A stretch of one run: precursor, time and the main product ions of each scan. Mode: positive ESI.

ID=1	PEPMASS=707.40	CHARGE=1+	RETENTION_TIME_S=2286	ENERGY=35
# mass	Rel. Int.
232.25	35
291.39	32
303.49	62
357.14	24
357.94	22
413.32	80
414.07	41
425.17	55
442.86	63
487.47	62
515.30	36
535.16	70
542.26	29
545.05	100
562.95	24
569.77	22
587.02	44
595.33	80
597.47	33
671.16	22
679.17	26
689.20	27

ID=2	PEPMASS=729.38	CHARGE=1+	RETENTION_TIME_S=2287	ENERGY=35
# mass	Rel. Int.
437.12	7
465.16	36
505.23	100
533.21	6

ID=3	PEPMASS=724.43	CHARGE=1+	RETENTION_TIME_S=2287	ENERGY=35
# mass	Rel. Int.
332.34	50
344.24	42
363.28	60
368.35	49
413.25	91
427.42	30
441.36	65
468.06	57
497.49	83
514.68	100
526.37	47
541.90	54
566.23	99
586.46	40
593.32	25
606.17	23
610.31	25
612.46	55
614.28	53
658.81	44
705.71	38
706.72	68

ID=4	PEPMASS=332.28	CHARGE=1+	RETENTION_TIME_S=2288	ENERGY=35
# mass	Rel. Int.
135.19	13
190.50	20
191.14	99
297.18	100

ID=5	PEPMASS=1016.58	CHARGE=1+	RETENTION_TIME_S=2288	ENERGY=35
# mass	Rel. Int.
366.59	28
542.34	88
548.98	60
656.53	33
729.42	18
758.39	36
760.16	31
763.31	36
766.15	68
854.51	100
884.58	21
896.56	47
897.45	20
995.11	29
999.69	32

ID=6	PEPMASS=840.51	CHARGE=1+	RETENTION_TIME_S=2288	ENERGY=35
# mass	Rel. Int.
320.13	13
371.26	9
399.05	9
484.89	9
486.06	10
486.80	12
533.21	52
549.35	100
563.20	12
591.74	18
611.28	39
614.07	12
629.24	8
661.41	8
678.28	8
679.57	9
681.35	14
755.14	12
759.15	9
804.50	14
822.51	18
823.58	12

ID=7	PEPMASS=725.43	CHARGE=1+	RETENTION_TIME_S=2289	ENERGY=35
# mass	Rel. Int.
296.48	24
361.11	44
461.09	14
468.38	27
479.02	40
499.45	22
517.52	59
524.22	17
537.84	22
538.55	17
545.40	10
563.19	100
572.04	18
613.72	24
615.99	35
665.73	28
677.46	12
707.80	55
708.44	22

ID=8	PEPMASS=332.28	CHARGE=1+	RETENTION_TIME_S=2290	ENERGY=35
# mass	Rel. Int.
119.17	10
121.33	5
135.13	6
190.98	100
274.16	3
297.21	87
300.92	4
313.62	6
314.42	7
315.22	7
318.26	4

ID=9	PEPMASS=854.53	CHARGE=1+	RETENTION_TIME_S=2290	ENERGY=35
# mass	Rel. Int.
348.71	11
441.48	13
456.82	13
500.39	18
532.32	14
608.05	14
628.24	14
629.13	21
639.15	21
657.42	24
663.23	12
675.47	12
677.82	19
712.70	24
760.52	14
765.38	12
785.34	13
800.98	35
804.38	80
822.36	44
835.24	20
836.42	100

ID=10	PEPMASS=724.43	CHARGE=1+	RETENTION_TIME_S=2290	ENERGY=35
# mass	Rel. Int.
267.98	48
331.47	8
399.16	57
423.35	17
431.36	60
464.11	21
514.52	40
538.02	15
540.19	30
555.49	21
562.20	32
563.34	52
564.98	90
608.12	35
612.54	100
618.47	15
626.35	40
628.64	45
694.19	25
706.64	29
707.42	43

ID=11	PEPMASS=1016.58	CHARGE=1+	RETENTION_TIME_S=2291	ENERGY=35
# mass	Rel. Int.
321.17	53
507.12	24
546.83	11
591.16	57
605.55	26
617.60	43
657.49	43
684.33	35
690.18	22
695.41	35
725.57	100
855.23	96
968.47	25

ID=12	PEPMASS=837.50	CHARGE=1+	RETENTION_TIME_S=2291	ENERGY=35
# mass	Rel. Int.
347.26	22
363.22	42
372.15	18
374.05	15
423.60	17
433.22	31
484.19	100
484.90	18
493.47	17
545.49	14
611.37	19
613.43	23
639.15	23
646.70	25
657.38	36
666.58	14
675.40	23
751.31	17
778.20	22
805.56	25
810.30	18
819.13	32

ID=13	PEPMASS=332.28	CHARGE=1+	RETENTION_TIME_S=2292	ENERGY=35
# mass	Rel. Int.
119.31	6
135.42	9
191.04	99
212.42	3
240.38	5
288.40	3
297.13	100
314.23	6
315.38	6

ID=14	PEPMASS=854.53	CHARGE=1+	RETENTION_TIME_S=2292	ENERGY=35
# mass	Rel. Int.
440.46	29
448.63	24
511.75	33
527.31	21
544.15	17
562.36	25
598.17	15
611.46	16
628.54	37
629.38	18
639.26	18
668.49	16
674.64	16
691.62	25
692.38	21
693.44	16
706.83	16
804.36	48
818.10	25
822.48	22
836.32	100
837.24	17

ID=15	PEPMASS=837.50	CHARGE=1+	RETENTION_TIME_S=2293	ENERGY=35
# mass	Rel. Int.
293.34	9
363.28	26
372.17	12
424.27	15
443.17	13
459.46	11
484.16	100
514.89	9
544.92	10
553.77	14
558.67	13
611.30	19
637.60	10
639.20	11
657.41	15
675.16	15
675.82	9
704.17	11
765.19	16
787.58	11
793.87	12
819.20	13

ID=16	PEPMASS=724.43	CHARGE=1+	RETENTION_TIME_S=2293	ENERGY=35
# mass	Rel. Int.
225.41	16
307.12	44
330.94	40
367.76	48
373.45	21
381.92	20
398.61	44
464.29	39
500.42	18
515.23	32
539.64	23
547.12	27
590.58	81
612.38	58
629.61	26
641.33	49
663.45	23
665.49	19
688.86	83
692.49	20
697.43	57
706.46	100

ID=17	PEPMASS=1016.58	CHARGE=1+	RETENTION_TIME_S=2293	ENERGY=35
# mass	Rel. Int.
455.20	60
533.34	36
695.21	100
709.20	37
725.28	25
854.42	23
998.39	16

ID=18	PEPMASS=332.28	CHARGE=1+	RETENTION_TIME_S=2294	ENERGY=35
# mass	Rel. Int.
119.31	26
178.36	23
181.22	23
182.24	46
190.96	35
196.30	25
205.25	38
209.08	60
216.98	17
221.38	23
226.45	22
234.19	53
263.26	100
264.29	19
286.13	24
287.99	20
291.12	22
299.35	19
300.20	25
304.18	85
314.14	22
318.10	75

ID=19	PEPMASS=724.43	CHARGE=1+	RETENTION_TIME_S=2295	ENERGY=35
# mass	Rel. Int.
317.29	18
349.18	28
353.56	100
368.08	47
399.39	17
404.56	51
466.11	17
513.35	44
522.24	39
525.34	48
527.59	42
566.49	40
581.48	14
611.39	25
638.32	89
653.26	9
666.54	12
674.63	48
678.17	9
696.51	33
705.17	20
706.11	33

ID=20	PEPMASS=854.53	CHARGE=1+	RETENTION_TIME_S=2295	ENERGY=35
# mass	Rel. Int.
347.24	30
427.76	41
439.01	36
497.91	29
531.87	59
533.21	27
537.38	39
581.18	40
647.74	41
651.16	28
691.20	28
692.37	27
723.34	28
745.27	23
785.22	27
791.45	28
800.94	68
804.37	48
808.31	32
835.01	24
835.61	54
836.41	100

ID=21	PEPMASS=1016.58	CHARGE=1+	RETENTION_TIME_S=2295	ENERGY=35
# mass	Rel. Int.
507.07	35
605.34	25
645.51	25
695.41	44
725.55	16
729.59	13
743.54	17
825.35	41
855.15	100
901.91	64
912.83	36
956.39	83
988.83	83

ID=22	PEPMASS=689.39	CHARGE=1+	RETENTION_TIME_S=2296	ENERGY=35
# mass	Rel. Int.
241.22	31
259.34	22
275.10	83
315.07	42
349.30	100
381.12	23
384.96	37
439.35	19
507.57	20
509.30	38
517.39	22
519.61	44
527.46	70
541.13	23
543.36	24
545.14	86
569.28	21
571.47	38
589.27	33
607.24	82
625.43	39
671.27	96

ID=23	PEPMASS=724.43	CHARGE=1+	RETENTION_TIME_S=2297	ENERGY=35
# mass	Rel. Int.
267.35	94
337.33	30
366.17	23
367.19	46
369.32	31
401.01	23
446.33	22
485.43	27
514.21	40
515.10	27
523.26	55
525.35	41
530.86	22
533.29	33
533.96	17
566.25	50
611.65	47
612.69	100
624.40	33
629.74	53
694.33	40
706.38	60

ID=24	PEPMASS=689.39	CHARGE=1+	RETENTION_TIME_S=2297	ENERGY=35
# mass	Rel. Int.
213.27	8
223.22	11
241.19	21
257.41	10
259.24	10
275.21	43
293.26	34
347.33	8
349.30	74
367.31	8
377.24	8
527.39	21
541.28	30
543.26	9
545.29	16
589.39	15
607.25	93
614.99	9
625.38	28
635.40	11
653.27	46
671.31	100

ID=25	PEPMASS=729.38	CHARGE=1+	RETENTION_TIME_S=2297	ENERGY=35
# mass	Rel. Int.
437.17	100
533.24	90
567.29	3

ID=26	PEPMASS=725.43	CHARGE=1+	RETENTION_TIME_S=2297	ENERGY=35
# mass	Rel. Int.
317.15	6
333.35	10
337.45	11
400.08	12
467.73	7
510.45	22
514.34	8
525.36	7
527.13	8
528.31	29
546.13	23
563.04	12
566.81	10
575.23	7
585.79	10
613.54	7
624.23	9
629.32	6
657.14	12
682.47	8
689.97	100
707.39	8

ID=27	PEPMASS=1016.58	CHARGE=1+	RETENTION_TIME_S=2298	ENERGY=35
# mass	Rel. Int.
455.17	19
563.19	33
684.62	16
689.32	53
725.56	72
751.47	43
817.59	33
825.63	100
854.09	28
855.11	34
957.42	51
999.16	8

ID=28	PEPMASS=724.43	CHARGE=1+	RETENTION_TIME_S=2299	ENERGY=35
# mass	Rel. Int.
207.23	16
305.51	30
371.03	24
399.24	22
414.39	44
436.40	30
466.59	16
514.87	100
525.47	33
527.34	52
552.45	27
567.76	37
569.97	36
579.23	21
592.43	44
610.42	20
611.33	26
679.35	21
681.58	18
688.37	49
689.34	90
706.45	58

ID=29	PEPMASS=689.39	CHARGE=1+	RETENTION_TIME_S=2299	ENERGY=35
# mass	Rel. Int.
213.21	10
223.17	8
241.18	15
259.22	8
275.28	51
293.16	29
333.27	8
349.25	75
509.32	16
523.13	8
527.32	33
541.23	47
545.42	11
569.29	8
579.45	13
589.33	31
597.16	10
607.32	89
625.34	28
635.40	13
653.22	36
671.20	100

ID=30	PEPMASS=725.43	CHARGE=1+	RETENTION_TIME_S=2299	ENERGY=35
# mass	Rel. Int.
276.43	5
371.49	7
380.98	5
399.28	11
400.10	6
415.05	5
457.00	6
463.27	8
503.41	10
528.53	8
544.64	7
545.57	7
563.44	4
565.15	12
611.41	8
613.49	12
641.24	8
655.80	6
679.40	5
681.34	6
690.02	100
707.32	27

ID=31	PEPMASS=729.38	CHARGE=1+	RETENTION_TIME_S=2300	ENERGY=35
# mass	Rel. Int.
437.11	100
533.22	94
567.39	3

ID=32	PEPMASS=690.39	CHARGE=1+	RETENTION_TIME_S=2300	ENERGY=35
# mass	Rel. Int.
275.24	22
276.21	13
289.23	11
293.40	16
294.35	11
349.28	81
350.41	28
398.20	13
472.26	9
516.51	10
528.22	11
534.41	13
542.23	17
546.35	10
582.25	18
584.11	12
608.32	47
618.47	13
626.50	14
636.46	21
654.36	27
672.32	100

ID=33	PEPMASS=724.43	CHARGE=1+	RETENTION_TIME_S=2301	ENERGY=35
# mass	Rel. Int.
228.21	15
335.25	8
337.48	7
352.09	7
365.27	12
398.95	15
400.16	19
410.41	8
455.39	11
456.46	7
496.29	12
527.15	31
530.55	9
541.36	11
545.04	8
565.34	19
611.41	52
680.57	9
688.93	100
692.27	8
694.02	8
705.49	43

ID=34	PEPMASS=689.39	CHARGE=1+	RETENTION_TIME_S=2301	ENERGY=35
# mass	Rel. Int.
213.20	7
241.24	15
259.19	10
275.23	51
293.17	42
315.20	7
349.25	88
367.49	6
397.19	9
509.34	7
527.30	38
541.39	34
545.13	15
561.34	8
565.42	7
579.15	9
589.29	15
607.36	74
625.24	27
635.40	8
653.39	29
671.14	100

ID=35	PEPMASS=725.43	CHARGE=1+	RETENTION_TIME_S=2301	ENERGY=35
# mass	Rel. Int.
275.47	3
303.06	5
405.06	4
483.41	3
491.60	3
527.12	21
527.89	7
528.50	12
540.42	3
545.13	11
546.31	4
553.57	20
563.36	6
605.52	4
625.44	4
665.28	5
671.83	3
689.11	100
690.22	52
706.31	6
707.59	3

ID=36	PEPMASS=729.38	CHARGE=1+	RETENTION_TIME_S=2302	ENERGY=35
# mass	Rel. Int.
437.10	100
533.25	81
567.29	4

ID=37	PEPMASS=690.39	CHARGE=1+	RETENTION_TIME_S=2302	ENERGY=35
# mass	Rel. Int.
213.09	10
223.07	8
242.18	11
275.26	51
276.27	37
293.24	35
294.18	19
349.20	54
350.21	57
510.21	15
527.18	15
528.32	36
540.95	12
542.32	38
546.22	14
590.41	23
608.31	86
626.25	37
636.45	23
654.31	43
671.59	32
672.41	100

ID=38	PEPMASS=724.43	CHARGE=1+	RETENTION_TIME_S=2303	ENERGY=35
# mass	Rel. Int.
293.05	7
316.93	12
331.27	9
360.83	12
362.12	15
367.25	5
384.57	5
399.27	7
509.18	8
514.36	5
515.35	13
527.42	33
542.58	6
545.09	20
566.48	9
594.54	7
611.40	43
638.46	11
679.87	8
688.99	100
705.47	8
706.47	7

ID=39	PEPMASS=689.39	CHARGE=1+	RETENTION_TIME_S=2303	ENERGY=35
# mass	Rel. Int.
223.14	14
241.14	13
257.33	8
259.28	8
275.30	55
293.32	33
349.25	81
377.34	9
433.29	10
497.34	9
523.21	8
527.32	31
541.34	43
545.19	9
571.40	12
579.21	8
589.40	19
607.40	82
625.25	38
635.27	14
653.30	34
671.23	100

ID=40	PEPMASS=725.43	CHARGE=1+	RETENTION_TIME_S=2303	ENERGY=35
# mass	Rel. Int.
399.36	8
418.17	7
463.35	8
510.10	9
527.64	16
528.32	47
532.20	9
544.95	10
546.15	10
581.18	9
613.54	28
623.75	7
626.55	15
653.90	9
665.10	25
666.07	8
667.45	11
672.35	24
689.72	100
690.41	21
707.23	49
708.55	8

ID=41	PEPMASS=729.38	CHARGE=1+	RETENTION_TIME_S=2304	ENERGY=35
# mass	Rel. Int.
437.17	100
533.19	93
567.21	4

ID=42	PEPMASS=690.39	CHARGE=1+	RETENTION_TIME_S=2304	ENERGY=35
# mass	Rel. Int.
241.21	8
242.22	10
257.27	12
273.05	11
275.21	37
276.34	22
316.31	12
324.20	9
349.15	43
350.27	35
398.12	8
430.39	14
528.24	29
542.33	40
545.33	8
546.41	8
562.51	13
590.27	23
607.76	28
608.49	65
654.29	28
672.14	100

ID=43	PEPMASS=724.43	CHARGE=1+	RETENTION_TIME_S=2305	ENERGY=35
# mass	Rel. Int.
347.29	16
365.03	16
367.17	15
376.36	23
424.72	61
433.27	24
490.03	17
495.37	15
525.08	35
546.14	17
560.19	32
565.45	75
571.79	48
609.62	14
611.70	100
613.03	38
624.40	14
625.41	80
639.27	19
665.22	23
666.19	49
705.60	38

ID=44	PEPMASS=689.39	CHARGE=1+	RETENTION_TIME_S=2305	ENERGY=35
# mass	Rel. Int.
241.27	16
275.29	49
293.04	19
315.05	48
349.28	99
367.50	15
389.35	15
393.26	17
395.48	19
465.27	17
503.34	21
527.47	16
561.64	19
577.10	16
587.51	24
597.68	17
607.22	100
625.31	26
635.35	18
640.20	28
645.63	32
671.40	74

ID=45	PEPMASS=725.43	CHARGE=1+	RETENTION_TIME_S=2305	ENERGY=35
# mass	Rel. Int.
382.09	37
431.55	98
437.05	11
445.49	24
497.32	66
513.48	36
534.30	31
551.54	47
562.57	19
567.42	100
612.17	45
613.08	35
630.70	53
637.09	27
641.40	9
647.46	22
661.37	31
667.50	70
706.67	10

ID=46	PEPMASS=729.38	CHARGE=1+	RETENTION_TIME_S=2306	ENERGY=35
# mass	Rel. Int.
437.12	100
533.21	81
567.31	4

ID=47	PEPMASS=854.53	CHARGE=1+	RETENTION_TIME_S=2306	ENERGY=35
# mass	Rel. Int.
284.27	45
349.35	28
376.20	39
448.97	100
490.76	70
499.10	87
500.67	96
501.32	42
529.65	43
533.19	36
549.28	29
561.69	51
585.93	25
613.19	41
656.60	41
753.27	64
772.78	35
807.78	29
811.35	34
816.73	30
821.41	30
836.55	94

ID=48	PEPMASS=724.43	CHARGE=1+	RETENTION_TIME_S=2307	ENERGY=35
# mass	Rel. Int.
276.06	13
313.28	26
315.88	21
332.34	16
362.04	10
366.35	14
378.21	32
398.99	24
401.54	38
403.22	17
411.35	22
446.34	22
552.40	11
565.34	19
612.40	100
626.47	26
630.63	14
639.45	19
689.48	26
692.09	31
705.26	17
706.45	60

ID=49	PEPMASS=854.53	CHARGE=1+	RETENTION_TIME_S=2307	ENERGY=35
# mass	Rel. Int.
499.08	84
525.39	51
530.49	36
541.33	34
542.27	38
548.24	35
562.33	60
575.33	52
582.58	38
613.68	38
621.43	48
655.46	34
690.64	38
691.93	100
791.57	36
801.33	52
802.31	45
808.31	51
811.28	49
819.98	47
835.86	86
837.14	58

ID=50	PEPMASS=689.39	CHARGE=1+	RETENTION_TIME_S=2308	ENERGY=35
# mass	Rel. Int.
231.25	37
241.24	32
245.28	20
253.48	24
275.32	80
293.43	27
309.32	17
349.26	56
351.51	20
399.09	22
509.52	16
513.52	17
527.47	31
533.11	19
541.48	63
544.93	28
589.46	35
597.35	19
607.52	83
625.44	36
653.35	21
671.19	100

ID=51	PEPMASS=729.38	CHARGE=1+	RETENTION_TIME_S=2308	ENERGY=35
# mass	Rel. Int.
391.25	3
437.17	100
533.27	89
567.29	5

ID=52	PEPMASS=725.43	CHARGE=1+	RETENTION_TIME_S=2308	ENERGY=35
# mass	Rel. Int.
305.37	10
325.33	20
459.49	13
462.79	25
463.41	19
469.38	16
475.33	31
489.22	12
496.41	14
531.26	100
537.46	15
550.38	9
554.31	9
555.51	5
593.37	12
612.43	40
627.13	7
690.04	18
693.17	14
707.48	13

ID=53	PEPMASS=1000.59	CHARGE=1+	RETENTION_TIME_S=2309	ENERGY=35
# mass	Rel. Int.
365.51	41
485.14	28
509.26	38
511.58	39
517.42	29
534.25	68
565.36	27
599.69	27
626.56	38
657.50	26
709.23	75
785.49	40
793.29	29
801.39	35
826.83	40
827.75	29
828.45	100
873.65	35
931.86	81
981.60	42
982.53	39
984.33	55

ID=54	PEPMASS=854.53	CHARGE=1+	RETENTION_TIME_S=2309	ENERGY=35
# mass	Rel. Int.
402.43	26
487.24	32
499.08	59
511.35	100
525.36	22
543.48	26
559.37	25
607.53	21
612.61	28
613.70	28
614.34	36
628.57	21
691.62	42
692.86	31
760.26	30
771.38	49
773.24	26
791.01	43
795.30	65
810.19	31
822.69	32
836.54	87

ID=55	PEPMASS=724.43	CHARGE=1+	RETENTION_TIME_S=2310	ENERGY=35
# mass	Rel. Int.
277.50	12
337.45	23
358.19	16
366.27	30
367.38	12
417.38	25
423.02	26
476.45	15
515.33	12
525.39	32
526.16	10
561.34	29
563.43	11
565.59	23
598.13	14
612.07	24
625.19	15
626.42	13
628.61	18
638.28	12
705.58	51
706.48	100

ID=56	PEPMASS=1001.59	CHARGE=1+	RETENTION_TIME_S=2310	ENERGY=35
# mass	Rel. Int.
436.87	8
509.24	11
510.90	9
511.78	8
526.47	9
533.27	65
534.32	12
535.24	43
547.25	17
605.32	9
623.50	11
641.25	32
660.33	8
695.30	100
696.16	9
709.30	96
785.29	14
825.59	16
827.51	54
839.39	33
929.74	8
983.26	16

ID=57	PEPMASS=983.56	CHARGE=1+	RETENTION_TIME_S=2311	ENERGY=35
# mass	Rel. Int.
342.28	26
455.48	15
460.31	17
511.88	16
525.24	21
569.32	44
570.43	22
622.73	23
655.24	91
672.86	17
704.42	18
731.32	100
808.48	24
821.43	53
851.30	28
862.49	22
885.51	18
895.66	24
897.44	72
902.74	37
919.69	24
965.33	37

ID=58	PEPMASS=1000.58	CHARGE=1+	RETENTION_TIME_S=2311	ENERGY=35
# mass	Rel. Int.
379.11	100
442.41	56
456.95	60
505.18	43
523.74	68
525.87	41
533.31	55
535.01	49
547.40	55
549.20	42
639.32	64
656.07	37
695.33	88
709.33	68
749.38	42
752.76	38
827.35	86
828.28	92
947.35	73
977.29	85
979.06	37
981.44	38

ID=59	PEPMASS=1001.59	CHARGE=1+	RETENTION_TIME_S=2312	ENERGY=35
# mass	Rel. Int.
347.28	7
429.51	12
463.53	9
509.82	11
511.99	7
533.21	32
535.63	36
695.44	78
696.66	7
709.37	100
744.48	11
772.79	7
783.38	9
825.21	10
827.43	42
829.50	8
839.23	11
849.22	7
932.39	14
958.15	7
983.50	22
984.58	15

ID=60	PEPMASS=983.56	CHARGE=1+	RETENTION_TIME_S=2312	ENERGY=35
# mass	Rel. Int.
281.11	13
535.33	11
546.28	13
547.61	15
555.23	11
623.10	19
641.40	18
655.28	66
659.28	15
729.32	19
731.23	100
741.95	11
821.67	25
863.52	10
869.46	11
881.89	18
897.68	11
937.49	14
939.55	11
949.38	22
953.16	28
965.64	22

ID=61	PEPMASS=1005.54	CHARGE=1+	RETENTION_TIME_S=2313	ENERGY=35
# mass	Rel. Int.
533.23	13
551.21	5
695.28	100
713.32	39
843.47	17
935.38	3

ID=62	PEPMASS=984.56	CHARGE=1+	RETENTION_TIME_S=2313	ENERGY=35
# mass	Rel. Int.
347.23	20
365.13	16
373.25	13
438.45	32
469.21	22
472.14	27
485.33	40
492.94	19
502.38	14
510.49	11
511.95	15
535.11	14
655.92	30
695.39	100
731.56	27
792.96	25
821.94	33
822.75	12
861.16	13
896.48	16
898.71	30
966.16	21

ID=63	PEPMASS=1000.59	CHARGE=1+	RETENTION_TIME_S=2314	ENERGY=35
# mass	Rel. Int.
331.19	38
347.82	37
349.08	26
364.74	63
533.62	44
535.30	53
577.42	25
622.84	64
659.30	33
695.27	38
707.19	31
709.30	63
715.41	54
719.37	39
839.30	100
871.81	27
927.92	38
931.79	51
933.68	42
940.91	53
968.33	51
972.00	46

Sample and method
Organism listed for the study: Arabidopsis thaliana
MS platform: LTQ-FT (Thermo Fisher Scientific)
Sample: tissue: leaf; organism: Arabidopsis thaliana; genotype: wild-type
Data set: Arabidopsis thaliana leaf metabolite analysis for a software test
Accession: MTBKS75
